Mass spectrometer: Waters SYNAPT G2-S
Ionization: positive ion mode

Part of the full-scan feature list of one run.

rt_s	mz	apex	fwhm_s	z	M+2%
754	168.619	5.1e2	9	-	-
755	434.257	4.6e2	4	-	-
755	408.220	3.8e2	2	-	-
756	465.255	3.9e2	4	-	-
756	255.167	3.7e2	3	-	-
758	503.290	4.4e2	8	-	-
758	340.224	4.2e2	1	-	-
758	435.233	6.6e2	7	1	-
758	419.236	3.6e2	1	-	-
759	544.308	5.4e2	5	-	-
759	479.258	5.0e2	2	-	-
759	294.670	3.9e2	1	-	-
759	270.218	3.7e2	3	-	-
760	302.690	4.9e2	2	-	-
760	273.664	3.8e2	4	-	-
760	434.263	3.4e2	1	-	-
760	294.219	3.5e2	4	-	-
760	435.247	6.6e2	4	-	-
760	254.666	6.1e2	10	-	-
761	432.211	6.2e2	2	-	-
761	476.270	3.5e2	1	-	-
762	294.694	3.9e2	2	-	-
762	560.299	3.8e2	5	-	-
762	434.257	6.0e2	2	-	-
762	436.249	4.8e2	2	-	-
762	451.241	3.5e2	3	-	-
763	387.199	3.8e2	1	-	-
763	424.254	3.4e2	2	-	-
763	423.296	3.9e2	1	-	-
763	382.290	3.6e2	5	-	-
763	476.249	5.0e2	4	-	-
763	69.034	4.6e2	1	-	-
763	508.325	3.6e2	8	-	-
763	545.311	4.0e2	2	-	-
764	548.300	3.8e2	3	-	-
764	503.287	5.1e2	1	-	-
764	408.224	4.2e2	3	-	-
764	317.697	3.5e2	2	-	-
765	435.254	6.5e2	3	-	-
765	489.262	4.6e2	2	-	-
765	419.226	4.4e2	3	-	-
765	419.240	4.3e2	7	-	-
765	489.276	5.1e2	2	-	-
765	336.229	3.7e2	3	-	-
766	325.696	4.6e2	4	-	-
766	476.252	4.1e2	1	-	-
766	191.147	4.0e2	3	-	-
766	520.328	4.5e2	1	-	-
766	294.694	3.8e2	1	-	-
766	371.200	3.5e2	2	-	-
766	254.666	5.9e2	1	-	-
766	325.700	3.5e2	2	-	-
768	168.618	5.8e2	2	-	-
768	424.252	3.8e2	5	1	-
768	415.254	5.9e2	7	1	-
768	465.255	3.6e2	4	-	-
769	254.665	5.4e2	5	2	-
769	310.192	3.6e2	6	-	-
769	294.670	4.8e2	4	-	-
771	489.264	5.7e2	8	-	-
771	298.108	3.8e2	4	-	-
772	304.188	4.4e2	4	-	-
772	548.299	3.4e2	6	-	-
773	279.095	4.0e2	6	-	-
773	436.247	4.3e2	1	-	-
773	508.328	3.7e2	4	-	-
773	550.316	3.6e2	3	-	-
774	260.666	6.2e2	6	2	-
774	317.699	4.7e2	4	-	-
774	294.218	4.6e2	3	-	-
774	633.391	3.9e2	2	-	-
774	396.250	3.6e2	1	-	-
774	515.289	6.5e2	3	1	-
774	408.221	6.1e2	2	-	-
775	424.257	4.2e2	4	-	-
775	356.255	3.5e2	3	-	-
775	382.289	6.1e2	2	-	-
775	352.200	3.6e2	3	-	-
775	291.135	3.6e2	2	-	-
775	490.270	3.7e2	5	-	-
776	254.667	5.3e2	4	-	-
776	296.694	3.8e2	6	-	-
776	465.248	5.9e2	2	-	-
777	503.284	4.8e2	2	-	-
777	302.691	4.9e2	7	2	-
777	563.320	3.5e2	3	-	-
777	294.694	4.4e2	2	-	-
777	408.219	5.6e2	2	-	-
777	539.251	4.0e2	2	-	-
778	310.191	5.5e2	7	2	-
778	304.191	5.5e2	4	2	-
778	387.199	3.8e2	2	-	-
778	310.194	4.4e2	3	-	-
778	191.149	3.6e2	3	-	-
779	489.276	4.3e2	2	-	-
779	520.326	5.4e2	2	-	-
779	499.297	4.2e2	13	-	-
780	397.279	5.9e2	2	-	-
780	419.240	5.7e2	7	-	-
780	545.306	3.5e2	4	-	-
781	489.275	6.5e2	2	-	-
781	465.246	4.2e2	2	-	-
781	408.223	4.0e2	1	-	-
781	213.161	3.6e2	6	-	-
782	494.256	5.0e2	1	-	-
783	476.244	5.7e2	5	-	-
783	295.171	3.8e2	3	-	-
783	294.691	3.4e2	3	-	-
785	534.288	5.2e2	8	-	-
785	339.228	4.6e2	6	-	-
785	563.322	4.3e2	1	-	-
785	500.299	4.0e2	1	-	-
785	255.171	4.2e2	1	-	-
785	339.231	3.9e2	3	-	-
786	260.664	6.3e2	5	-	-
786	69.034	3.5e2	2	-	-
786	311.196	3.4e2	2	-	-
786	503.290	5.9e2	11	-	-
786	273.664	5.9e2	8	-	-
787	168.619	5.6e2	2	-	-
787	318.189	4.6e2	1	-	-
787	450.235	4.1e2	3	-	-
787	535.286	3.7e2	3	-	-
787	462.263	4.0e2	6	-	-
787	255.166	3.7e2	3	-	-
787	448.248	6.4e2	3	-	-
787	436.251	4.5e2	1	-	-
787	430.236	6.9e2	2	1	-
788	158.997	4.0e2	1	-	-
788	649.381	3.5e2	10	-	-
788	465.250	6.0e2	1	-	-
788	419.239	7.0e2	8	-	-
788	539.242	4.8e2	1	-	-
788	408.219	4.5e2	2	-	-
788	296.694	3.7e2	1	-	-
789	503.288	6.2e2	1	-	-
789	476.248	5.7e2	5	-	-
789	295.171	3.5e2	3	-	-
789	408.223	4.8e2	9	-	-
789	499.298	3.7e2	1	-	-
790	436.251	3.7e2	2	-	-
790	479.275	4.2e2	1	-	-
790	161.027	4.9e2	2	-	-
791	304.691	3.7e2	3	-	-
791	465.255	5.9e2	6	-	-
791	563.323	3.9e2	1	-	-
791	545.308	3.9e2	5	-	-
791	544.298	3.7e2	2	-	-
791	313.213	3.7e2	1	-	-
791	336.229	5.2e2	9	-	-
791	352.198	4.3e2	6	-	-
791	472.286	3.5e2	4	1	-
792	486.285	3.9e2	5	-	-
793	140.002	3.6e2	2	-	-
793	517.303	4.4e2	3	1	-
793	237.636	6.4e2	7	-	-
793	304.193	3.9e2	2	2	-
793	633.384	3.6e2	5	-	-
793	260.665	5.8e2	1	-	-
793	433.207	3.8e2	1	-	-
794	516.292	4.5e2	1	-	-
794	352.222	3.7e2	1	-	-
794	431.224	3.5e2	1	-	-
794	451.247	4.7e2	3	-	-
794	318.191	4.6e2	3	2	-
794	550.320	4.5e2	3	-	-
794	520.323	4.9e2	4	-	-
794	515.295	4.9e2	3	-	-
794	465.246	6.3e2	3	-	-
795	311.195	4.4e2	2	-	-
795	503.294	5.8e2	3	-	-
796	398.283	3.7e2	2	-	-
796	417.205	3.4e2	3	-	-
796	520.318	3.9e2	3	1	-
796	273.663	4.2e2	3	-	-
796	424.256	6.4e2	4	-	-
796	325.698	6.0e2	7	-	-
796	304.190	4.5e2	5	-	-
798	298.109	5.1e2	2	-	-
799	189.058	5.6e2	3	-	-
799	649.382	3.9e2	5	-	-
799	450.236	4.2e2	3	-	-
799	302.694	4.2e2	4	-	-
799	294.220	3.6e2	2	-	-
799	530.290	4.2e2	5	-	-
799	296.695	4.2e2	2	-	-
800	435.256	5.4e2	4	-	-
800	294.672	5.2e2	2	-	-
800	356.257	3.4e2	1	-	-
801	418.190	5.1e2	5	-	-
801	472.285	4.8e2	5	-	-
801	326.197	4.1e2	1	-	-
801	434.261	6.4e2	6	-	-
801	545.309	5.6e2	4	-	-
801	486.281	4.1e2	5	-	-
801	424.255	4.0e2	5	-	-
801	417.207	3.8e2	2	-	-
801	431.225	3.5e2	4	-	-
801	432.281	6.1e2	3	-	-
801	352.198	5.2e2	4	-	-
801	490.270	4.2e2	3	-	-
802	318.199	4.2e2	2	-	-
802	296.695	4.7e2	6	-	-
802	436.245	3.8e2	9	-	-
803	310.694	3.5e2	2	-	-
803	448.248	6.9e2	4	-	-
803	416.225	4.0e2	3	-	-
804	432.211	6.0e2	1	-	-
804	494.260	5.7e2	2	-	-
804	325.695	5.3e2	2	-	-
804	431.234	3.9e2	1	-	-
804	620.304	6.8e2	7	-	-
804	434.261	5.0e2	2	-	-
804	649.383	4.1e2	3	-	-
804	255.166	3.6e2	5	-	-
805	396.252	5.8e2	2	-	-
805	140.003	4.9e2	2	-	-
805	450.233	3.5e2	2	-	-
806	545.319	3.7e2	1	-	-
806	548.307	3.6e2	2	-	-
806	423.298	3.8e2	7	-	-
806	480.270	3.4e2	2	-	-
806	505.257	5.1e2	2	-	-
806	69.034	4.7e2	1	-	-
807	505.260	3.9e2	3	-	-
807	255.169	3.7e2	2	-	-
807	534.288	6.1e2	3	-	-
807	518.289	5.0e2	1	-	-
807	408.222	4.1e2	6	-	-
807	491.271	3.7e2	1	-	-
807	536.300	3.7e2	6	-	-
808	506.262	3.5e2	2	-	-
808	520.324	6.6e2	8	-	-
808	340.224	3.8e2	2	-	-
808	490.264	3.7e2	2	-	-
808	518.305	3.6e2	2	-	-
808	294.670	5.7e2	2	-	-
808	486.285	5.7e2	2	-	-
808	304.192	4.9e2	1	-	-
809	261.166	3.6e2	1	-	-
809	559.316	4.4e2	1	-	-
809	450.231	4.2e2	4	-	-
810	434.263	4.6e2	4	-	-
810	352.224	3.9e2	4	-	-
810	530.289	5.1e2	4	-	-
810	550.309	4.3e2	4	-	-
810	168.619	3.9e2	3	-	-
812	465.241	3.7e2	3	-	-
812	318.191	3.8e2	4	-	-
813	477.313	5.9e2	4	-	-
813	420.230	5.0e2	4	-	-
813	425.214	3.5e2	7	-	-
813	500.298	3.4e2	5	-	-
813	459.281	6.2e2	5	1	-
813	477.308	4.8e2	4	-	-
813	416.223	4.1e2	2	-	-
813	423.300	3.7e2	4	-	-
813	633.393	4.6e2	2	1	-
813	246.068	4.5e2	2	-	-
813	450.236	3.4e2	6	-	-
813	408.223	3.9e2	5	-	-
813	589.385	3.5e2	6	-	-
813	419.238	4.4e2	3	-	-
814	191.147	4.2e2	3	-	-
814	436.245	3.8e2	3	-	-
814	336.229	4.6e2	4	-	-
814	310.693	4.4e2	3	-	-
814	518.294	4.4e2	3	-	-
814	352.200	4.1e2	6	-	-
814	397.281	6.3e2	8	-	-
814	273.665	5.3e2	3	-	-
814	481.263	4.4e2	2	1	-
815	396.253	3.8e2	9	-	-
815	302.689	4.1e2	2	-	-
816	530.291	6.3e2	2	-	-
816	564.326	4.7e2	8	-	-
816	501.276	5.6e2	1	-	-
816	397.285	4.7e2	1	-	-
816	500.279	3.7e2	1	-	-
816	465.242	5.5e2	2	-	-
816	418.189	5.0e2	5	-	-
816	451.246	4.7e2	13	-	-
816	416.220	4.2e2	3	-	-
816	565.335	3.4e2	2	1	-
816	369.287	4.6e2	4	-	-
818	490.265	5.1e2	1	-	-
818	161.027	5.1e2	4	-	-
818	436.237	4.8e2	5	-	-
818	311.198	4.4e2	2	-	-
818	436.245	6.0e2	4	-	-
818	548.301	5.8e2	5	-	-
818	500.292	4.3e2	5	-	-
818	433.210	6.7e2	1	-	-
818	163.062	4.4e2	1	-	-
819	564.323	5.0e2	3	-	-
819	546.306	4.4e2	3	-	-
819	291.138	4.1e2	4	-	-
819	619.382	3.6e2	2	-	-
819	450.235	3.7e2	2	-	-
819	621.303	3.4e2	6	-	-
819	232.138	4.4e2	4	-	-
819	504.294	3.9e2	3	-	-
820	501.280	4.2e2	3	-	-
820	255.165	4.0e2	2	-	-
820	490.265	4.9e2	4	-	-
820	604.376	3.4e2	3	-	-
821	296.695	4.3e2	8	-	-
821	294.696	6.7e2	4	-	-
821	534.281	4.7e2	1	-	-
821	431.240	3.5e2	10	-	-
821	418.192	6.0e2	5	-	-
821	436.256	3.9e2	3	-	-
821	408.224	3.6e2	2	-	-
821	423.253	5.4e2	3	-	-
822	474.264	4.3e2	6	-	-
822	621.310	3.8e2	3	-	-
822	480.268	5.4e2	5	-	-
822	359.165	4.1e2	3	-	-
823	302.693	3.7e2	4	-	-
823	564.318	4.3e2	2	-	-
823	417.207	4.2e2	2	-	-
824	371.204	6.6e2	4	-	-
824	295.172	5.3e2	4	-	-
824	338.245	4.8e2	6	-	-
824	493.262	5.1e2	4	-	-
824	255.167	4.4e2	3	-	-
824	271.202	6.0e2	5	-	-
824	530.286	4.2e2	4	-	-
826	191.147	4.5e2	6	-	-
826	589.383	3.4e2	4	-	-
826	649.383	5.0e2	7	-	-
826	465.243	4.5e2	2	-	-
826	477.289	3.9e2	5	-	-
827	461.232	4.8e2	15	-	-
827	564.315	4.1e2	5	-	-
827	140.003	4.0e2	8	-	-
827	564.334	4.8e2	2	-	-
827	388.199	4.6e2	1	-	-
827	225.160	3.9e2	3	-	-
827	619.377	3.8e2	5	-	-
828	261.167	3.9e2	3	-	-
828	302.692	3.6e2	2	-	-
828	548.300	5.5e2	10	-	-
828	255.167	4.7e2	2	-	-
828	407.261	3.8e2	3	-	-
828	557.303	3.6e2	11	-	-
830	501.285	4.0e2	2	-	-
830	516.278	3.9e2	8	-	-
830	340.227	3.6e2	19	-	-
830	533.295	3.4e2	3	-	-
830	311.197	4.2e2	14	-	-
831	237.635	6.5e2	12	-	-
831	508.330	4.7e2	4	-	-
831	461.234	5.3e2	8	-	-
831	396.251	5.2e2	8	-	-
831	519.275	5.0e2	1	-	-
831	294.670	4.8e2	11	-	-
831	677.323	3.6e2	3	-	-
831	325.695	3.6e2	4	-	-
832	486.281	5.1e2	9	-	-
832	369.291	4.5e2	1	-	-
832	158.997	3.4e2	1	-	-
832	292.203	4.2e2	1	-	-
832	302.690	4.1e2	2	-	-
832	516.296	3.9e2	2	-	-
832	382.253	3.5e2	3	-	-
832	431.223	5.8e2	1	-	-
832	519.273	4.2e2	1	-	-
832	481.240	3.6e2	4	-	-
833	423.297	6.0e2	7	-	-
833	451.248	5.3e2	5	-	-
833	490.271	6.1e2	4	1	-
833	518.298	3.8e2	2	-	-
834	503.282	5.4e2	3	-	-
834	517.284	4.2e2	1	-	-
834	407.257	4.1e2	13	-	-
835	504.294	5.5e2	8	1	-
835	521.327	3.8e2	4	-	-
835	416.221	5.5e2	5	-	-
835	336.229	4.4e2	8	-	-
835	222.033	3.9e2	2	-	-
835	348.190	3.7e2	5	-	-
835	434.262	5.4e2	2	-	-
835	481.239	4.3e2	4	-	-
836	325.697	6.6e2	5	-	-
836	403.261	5.0e2	5	-	-
836	540.250	4.9e2	3	-	-
836	516.291	4.7e2	8	-	-
836	340.225	4.1e2	6	-	-
836	258.116	4.4e2	17	-	-
836	390.212	3.9e2	14	-	-
836	486.288	3.5e2	2	-	-
836	557.300	3.9e2	9	-	-
837	518.290	5.4e2	14	-	-
837	420.227	4.8e2	10	-	-
837	350.721	3.6e2	2	-	-
837	380.755	3.5e2	5	-	-
838	425.220	3.9e2	3	-	-
838	279.095	3.7e2	8	-	-
838	521.328	5.7e2	6	-	-
